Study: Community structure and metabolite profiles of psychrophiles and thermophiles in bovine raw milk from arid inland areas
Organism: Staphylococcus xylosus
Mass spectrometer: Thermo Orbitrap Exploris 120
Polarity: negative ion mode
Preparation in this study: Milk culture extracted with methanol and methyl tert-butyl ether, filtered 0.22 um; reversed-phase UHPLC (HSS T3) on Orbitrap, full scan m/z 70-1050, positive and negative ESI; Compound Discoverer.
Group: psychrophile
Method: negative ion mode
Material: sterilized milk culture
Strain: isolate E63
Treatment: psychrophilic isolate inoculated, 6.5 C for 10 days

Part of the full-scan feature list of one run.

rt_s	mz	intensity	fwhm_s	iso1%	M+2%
447	699.5804	1.3e5	2	-	-
447	691.4572	1.1e5	2	-	-
447	349.2058	1.8e5	3	-	-
447	318.7787	1.6e5	8	-	-
447	599.3650	1.6e5	1	-	-
447	716.5525	1.3e5	2	-	-
447	483.3290	1.3e5	6	-	-
447	792.5673	1.0e5	2	-	-
447	674.3983	1.5e5	19	-	-
447	515.2182	7.7e4	2	-	-
447	409.2196	1.4e5	3	-	-
447	938.5312	1.3e5	6	-	-
447	912.7720	1.1e5	2	-	-
447	395.3898	9.9e4	2	-	-
447	520.1786	8.4e4	2	-	-
448	884.5571	1.7e5	2	-	-
448	500.4414	1.4e5	2	-	-
448	936.8613	1.4e5	3	-	-
448	614.4842	1.3e5	2	-	-
448	858.6785	1.1e5	3	-	-
448	648.4707	1.0e5	3	-	-
448	708.5275	1.2e5	3	-	-
448	874.5799	1.1e5	2	-	-
448	635.5086	1.1e5	2	-	-
448	576.1862	1.1e5	3	-	-
